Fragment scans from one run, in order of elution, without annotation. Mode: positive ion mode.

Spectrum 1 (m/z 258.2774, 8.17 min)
79.052 9
130.997 9
137.028 8
153.067 9
169.023 8
177.129 7
202.108 9
202.999 9
211.097 13
211.123 10
214.087 7
223.040 6
239.238 9
246.990 13
247.129 8
248.109 6
256.304 11
258.279 100

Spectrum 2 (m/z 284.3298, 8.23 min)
81.070 2
83.086 2
85.105 2
93.071 2
95.087 2
105.068 2
111.118 2
112.006 2
123.088 2
139.146 2
151.150 2
179.177 2
181.157 4
193.192 2
195.179 3
199.072 2
218.050 3
220.066 2
225.088 2
227.196 4
241.222 2
243.133 3
247.237 3
254.152 2
257.248 3
265.250 3
280.130 2
284.331 100

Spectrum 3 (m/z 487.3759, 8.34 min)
123.095 6
130.048 5
136.014 4
137.135 5
168.052 5
182.010 5
205.158 5
267.913 5
273.980 6
329.148 4
341.297 7
343.181 4
343.256 4
343.314 15
344.329 8
439.291 6
439.782 4
443.168 5
444.095 6
453.345 6
469.322 8
471.324 5
471.346 5
473.233 8
484.297 7
484.352 7
485.330 10
487.374 100

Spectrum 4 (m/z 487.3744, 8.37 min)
109.104 6
185.132 6
205.127 7
229.124 11
237.147 6
240.069 5
245.223 7
254.142 8
262.148 7
263.167 6
267.189 6
270.132 6
299.267 9
309.950 7
313.274 7
336.714 6
337.258 6
343.310 25
387.332 6
421.747 6
424.109 7
426.723 6
467.313 7
473.270 6
484.339 16
485.202 6
485.338 19
487.376 100

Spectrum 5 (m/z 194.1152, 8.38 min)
135.045 22
137.029 10
141.994 8
144.956 7
151.125 12
175.105 7
190.991 9
194.117 100

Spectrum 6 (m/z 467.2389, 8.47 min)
95.047 7
95.089 6
98.984 10
112.075 6
135.114 6
136.074 6
149.097 16
194.045 5
223.173 7
293.231 8
314.677 5
327.107 7
339.173 6
339.232 5
339.264 7
355.219 5
357.169 10
375.176 10
403.186 9
404.370 8
418.749 7
419.199 8
426.328 6
428.331 5
429.367 5
464.308 13
465.261 10
467.238 100

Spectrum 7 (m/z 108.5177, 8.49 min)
95.998 10
96.014 13
98.511 100
99.016 9

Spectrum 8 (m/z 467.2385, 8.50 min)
89.059 8
125.132 9
149.076 8
162.048 10
167.147 9
201.166 10
247.228 8
267.192 8
283.182 10
284.177 8
317.274 10
319.223 9
327.674 8
336.262 8
350.284 8
364.974 17
378.113 9
385.162 9
392.235 12
393.199 12
403.179 10
409.129 8
411.205 13
415.344 13
441.751 9
446.347 9
464.759 9
467.237 100

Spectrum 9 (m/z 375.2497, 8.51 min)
81.070 18
85.103 11
121.068 8
133.100 8
153.028 14
158.110 11
188.147 10
189.127 7
199.150 12
229.063 9
255.206 11
268.080 9
269.093 9
271.196 18
272.910 10
285.182 11
332.650 9
339.223 7
344.182 10
344.763 8
345.173 7
353.692 14
360.235 12
369.695 12
372.770 9
373.230 22
373.284 7
375.245 100

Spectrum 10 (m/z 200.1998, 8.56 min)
83.087 6
84.082 12
116.070 8
156.983 4
181.104 7
181.154 7
182.183 6
200.198 100

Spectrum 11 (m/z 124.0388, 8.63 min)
123.054 21
123.090 14
124.039 100
124.086 45

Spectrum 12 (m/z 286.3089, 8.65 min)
81.066 5
90.973 6
111.114 5
137.132 8
161.091 6
194.147 3
204.125 10
207.175 6
210.854 6
213.130 9
216.920 5
223.093 6
224.129 8
227.033 6
229.184 7
238.934 10
239.055 7
241.146 8
248.239 7
261.032 4
268.143 8
271.186 10
284.330 100
286.311 97

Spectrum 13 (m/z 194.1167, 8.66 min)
109.925 6
135.040 56
136.047 11
152.101 10
167.987 17
172.973 10
176.962 6
188.972 9
194.115 100

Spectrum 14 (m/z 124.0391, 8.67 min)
80.049 10
124.039 100

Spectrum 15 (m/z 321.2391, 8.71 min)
81.067 4
84.065 9
86.101 6
105.071 6
150.012 8
152.008 6
167.071 4
171.066 7
189.164 6
191.142 7
191.918 5
191.967 3
205.193 7
206.243 7
213.120 7
218.002 6
228.084 8
261.103 6
263.116 4
283.203 9
286.226 7
303.226 7
311.025 5
312.197 4
319.280 4
321.238 100

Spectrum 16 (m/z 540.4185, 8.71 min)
123.120 7
167.074 10
174.135 9
185.127 9
233.943 11
234.878 7
293.214 9
305.114 8
340.321 17
341.178 8
341.329 10
352.308 10
354.320 13
364.297 11
366.314 24
366.353 8
381.321 22
382.229 8
491.877 7
499.155 7
510.004 7
523.390 47
524.394 24
537.278 8
537.385 10
538.307 22
538.359 13
540.424 100

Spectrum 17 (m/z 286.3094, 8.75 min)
93.068 10
104.913 8
154.939 12
168.139 9
216.179 9
238.988 8
239.160 9
243.022 6
254.139 9
268.306 11
284.327 69
286.310 100

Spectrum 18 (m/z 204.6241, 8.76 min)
81.069 21
85.067 9
85.101 6
95.089 7
107.083 16
111.080 10
112.990 6
121.104 10
122.051 7
131.002 22
149.012 43
167.022 28
171.014 9
186.070 9
193.114 100
202.116 14

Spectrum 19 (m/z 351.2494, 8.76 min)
123.075 4
123.115 3
145.099 3
146.013 3
169.103 3
172.951 4
177.162 6
191.103 3
230.032 2
243.207 4
251.004 5
264.269 6
294.147 4
306.697 5
307.140 4
312.201 3
315.227 3
322.175 3
329.200 2
330.160 4
331.184 5
331.662 5
339.212 3
343.784 3
348.741 5
349.246 3
349.278 5
351.250 100

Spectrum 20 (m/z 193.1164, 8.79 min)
103.028 38
131.001 23
133.063 34
133.106 39
135.039 24
154.944 18
164.980 13
166.982 31
169.951 36
189.131 26
193.118 100

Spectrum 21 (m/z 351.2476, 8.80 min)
109.078 4
121.062 5
143.106 12
149.010 12
184.074 14
197.059 10
207.015 7
233.001 13
236.214 8
261.219 8
264.265 13
287.997 6
290.123 14
291.158 8
295.120 5
302.155 9
311.183 16
331.180 28
331.683 9
332.266 5
334.184 10
343.288 11
349.154 9
349.261 15
351.250 100

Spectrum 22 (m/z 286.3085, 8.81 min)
85.105 12
99.055 6
117.022 7
121.096 11
126.027 7
131.102 8
136.932 7
161.133 5
177.010 7
188.105 7
189.025 8
193.097 8
222.942 11
229.106 10
247.173 6
284.300 10
284.329 37
286.308 100

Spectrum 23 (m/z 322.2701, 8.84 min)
93.061 13
95.091 11
121.104 17
151.107 18
185.154 13
186.224 11
211.939 7
259.086 16
277.107 11
279.925 12
280.344 6
300.974 7
301.134 11
302.276 11
303.276 7
305.239 18
306.224 12
308.195 18
322.268 100

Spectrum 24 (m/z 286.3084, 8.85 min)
80.949 9
83.084 8
85.104 12
121.103 6
179.079 11
187.062 8
189.043 3
193.995 9
218.120 8
225.164 4
229.108 8
230.160 9
238.033 4
241.122 9
257.239 6
270.280 8
284.328 17
286.309 100

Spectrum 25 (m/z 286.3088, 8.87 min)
85.103 5
130.065 10
162.004 6
197.009 3
217.074 3
226.944 5
233.141 8
268.032 7
268.304 5
275.252 4
281.894 5
284.223 3
284.327 19
286.311 100

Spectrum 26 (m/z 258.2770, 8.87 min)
86.096 22
143.182 14
176.031 8
183.027 8
197.042 7
212.979 7
220.264 9
223.054 10
229.125 13
231.092 14
241.727 16
241.755 9
258.275 100

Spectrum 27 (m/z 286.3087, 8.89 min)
150.094 9
177.126 11
203.102 12
204.005 9
213.158 6
223.165 7
236.147 8
239.233 12
244.051 10
249.181 7
249.219 9
256.117 8
257.021 10
257.169 10
267.153 10
267.268 7
282.071 6
283.994 6
284.331 38
286.309 100

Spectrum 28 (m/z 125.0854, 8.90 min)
115.965 30
116.971 37
125.082 100

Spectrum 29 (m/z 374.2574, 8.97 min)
81.071 4
111.915 3
112.028 13
119.087 4
123.113 6
131.001 13
135.121 3
137.130 6
149.011 26
167.023 6
189.167 3
197.121 8
206.124 5
208.118 3
243.140 11
245.224 4
246.204 2
263.235 14
319.190 8
337.165 4
337.205 37
337.270 3
338.205 9
338.284 3
355.216 4
355.282 2
356.240 3
374.256 100

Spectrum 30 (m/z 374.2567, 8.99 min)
79.057 2
81.072 6
95.087 4
109.099 2
112.029 7
123.117 4
131.001 16
133.103 2
135.116 2
149.011 13
151.110 2
153.124 5
167.022 3
197.120 6
206.123 4
223.041 4
243.140 6
245.223 5
255.133 2
263.231 7
264.242 3
319.194 5
337.201 30
337.279 2
338.210 7
355.212 4
372.241 2
374.257 100

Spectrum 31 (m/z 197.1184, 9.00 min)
81.070 48
83.086 7
95.084 8
96.090 9
99.081 12
105.068 10
109.101 31
112.992 7
121.104 12
123.115 24
125.087 8
131.000 100
132.945 12
133.021 5
147.118 7
149.012 78
151.146 6
153.012 13
161.129 9
167.023 77
184.802 4
184.873 6
185.030 12
192.120 11
197.117 56

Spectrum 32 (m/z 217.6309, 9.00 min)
79.052 9
81.072 9
91.053 7
93.066 15
95.086 38
104.988 10
105.070 7
106.048 9
107.090 14
109.099 8
112.990 7
123.100 15
123.116 13
131.000 61
133.141 5
137.132 21
149.010 84
150.015 8
151.937 9
154.127 6
162.986 6
167.021 100
175.126 9
192.116 9
195.033 10
197.122 39
206.125 51
215.125 7

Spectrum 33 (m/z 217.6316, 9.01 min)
81.072 7
83.083 4
91.056 3
95.086 17
109.103 8
119.091 4
123.119 13
131.001 36
132.058 3
133.102 3
137.132 6
149.013 37
153.121 4
161.133 7
167.020 25
172.858 5
191.174 3
195.091 4
197.119 59
198.126 4
199.063 4
199.118 3
204.130 3
206.098 4
206.124 100
207.126 6
207.801 4
209.887 4

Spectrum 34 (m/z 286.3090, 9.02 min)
158.998 6
165.122 5
171.089 6
187.159 5
191.083 6
207.205 4
209.200 5
227.866 5
243.139 9
284.329 25
286.310 100

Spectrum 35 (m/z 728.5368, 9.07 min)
131.001 3
319.193 3
337.202 8
338.208 3
374.257 39
374.758 16
375.260 5
377.264 100
378.267 16
551.396 17
551.900 14
552.397 6

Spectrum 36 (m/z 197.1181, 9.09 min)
93.058 9
95.083 9
96.080 7
98.102 13
109.097 5
111.056 13
112.990 7
120.081 8
121.101 7
131.000 100
149.012 81
152.150 7
161.136 10
164.131 20
165.127 9
165.159 10
167.022 75
168.032 9
168.142 7
185.030 5
190.039 7
197.119 93

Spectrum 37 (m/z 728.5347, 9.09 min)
131.000 3
197.116 2
206.122 2
319.191 4
337.202 12
338.207 3
374.256 48
374.758 19
375.260 6
377.265 100
378.268 19
551.397 22
551.897 17
552.395 5
552.901 2

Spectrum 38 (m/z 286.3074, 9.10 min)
91.058 8
113.064 5
130.975 6
150.980 6
153.127 6
187.091 7
204.107 7
284.284 5
284.329 41
286.308 100

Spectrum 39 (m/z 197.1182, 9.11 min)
81.072 14
91.053 5
95.085 22
96.088 5
97.968 6
98.066 6
109.099 6
110.105 5
118.999 6
119.088 7
121.101 4
123.114 4
130.998 48
135.115 3
137.043 4
137.132 5
149.009 100
149.125 4
151.148 7
153.009 6
167.021 46
168.023 3
185.031 9
195.171 6
197.118 49

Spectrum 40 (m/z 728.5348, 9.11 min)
131.000 2
197.119 2
243.143 2
319.191 2
337.204 8
374.256 39
374.757 20
375.258 5
377.264 100
378.266 17
551.396 22
551.897 15
552.398 7

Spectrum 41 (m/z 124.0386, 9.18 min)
123.052 10
123.091 5
124.038 100
124.087 20

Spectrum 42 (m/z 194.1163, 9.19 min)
111.070 11
120.079 8
135.042 15
183.200 9
194.114 100

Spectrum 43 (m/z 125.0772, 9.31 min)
84.878 41
107.060 35
120.982 40
125.077 100

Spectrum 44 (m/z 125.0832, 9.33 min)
84.957 100
98.074 35
101.942 40
102.966 38

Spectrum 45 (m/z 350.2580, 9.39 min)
85.100 3
93.022 3
101.097 3
109.103 4
112.028 10
121.034 6
135.045 4
149.007 4
165.129 5
170.998 3
184.074 12
223.052 9
231.143 15
231.244 4
287.108 3
310.198 4
313.205 19
316.193 3
327.227 6
327.254 4
327.759 4
331.213 21
334.304 3
336.761 4
337.286 5
348.252 4
348.355 3
350.258 100

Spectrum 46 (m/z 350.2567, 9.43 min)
106.062 8
109.102 8
112.035 5
114.022 8
131.001 13
136.119 5
180.056 5
184.068 7
185.081 7
189.004 5
189.168 6
205.160 6
223.022 8
231.141 12
239.237 7
242.068 7
272.126 8
301.206 5
301.873 6
327.169 7
327.254 8
328.670 7
329.083 5
329.126 5
331.209 12
331.747 5
348.250 6
350.255 100

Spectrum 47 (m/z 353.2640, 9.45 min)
76.993 4
85.105 7
95.084 4
107.051 4
112.028 4
123.116 5
135.114 4
154.166 5
156.074 4
173.058 5
176.974 3
184.073 8
185.010 3
189.000 5
251.056 5
265.266 4
311.087 4
312.285 4
314.304 4
320.170 5
329.194 9
331.214 4
332.234 7
337.264 4
343.776 4
345.215 5
351.260 7
353.263 100

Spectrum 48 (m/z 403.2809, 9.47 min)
117.025 11
133.101 11
135.037 11
149.134 12
160.010 12
181.114 13
183.130 12
203.150 17
205.048 12
207.176 11
227.057 10
236.133 14
254.205 10
260.198 16
287.228 10
288.189 11
304.142 13
324.119 16
338.158 8
341.274 8
350.257 9
353.020 9
369.191 10
398.870 11
400.785 11
401.218 8
401.285 8
403.276 100

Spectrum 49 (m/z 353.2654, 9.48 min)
114.023 12
144.061 13
149.011 9
149.100 12
150.978 12
184.074 46
197.864 12
203.022 9
209.087 14
249.148 12
253.054 10
263.237 9
264.265 12
288.198 14
291.261 10
311.150 13
311.186 14
329.198 17
330.189 12
331.917 9
332.701 25
334.112 11
343.133 11
349.228 10
350.756 13
351.178 9
351.256 17
353.266 100

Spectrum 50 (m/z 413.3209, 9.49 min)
83.087 2
119.081 3
133.029 3
150.057 9
178.014 3
195.989 3
201.001 4
219.167 2
223.167 2
230.106 3
243.206 2
263.230 3
285.079 2
299.191 2
306.186 2
331.216 4
341.160 3
351.235 3
353.264 2
354.078 2
359.238 2
360.243 2
362.261 3
363.261 2
372.205 2
411.213 2
411.322 6
413.322 100

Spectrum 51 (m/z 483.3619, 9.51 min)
104.046 4
104.110 6
115.038 6
121.106 6
132.997 4
141.100 5
157.102 4
189.991 5
202.148 5
209.089 8
220.093 5
262.158 5
267.176 6
287.229 5
306.146 4
317.197 5
333.242 5
354.131 5
389.750 5
415.297 5
421.275 6
428.222 7
446.261 5
462.265 5
464.285 15
481.284 7
481.361 47
483.364 100

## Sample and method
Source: Mus musculus
MS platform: maXis
Preparation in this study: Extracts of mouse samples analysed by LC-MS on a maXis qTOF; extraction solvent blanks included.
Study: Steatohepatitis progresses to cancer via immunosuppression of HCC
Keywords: HCC, NAFLD, NASH
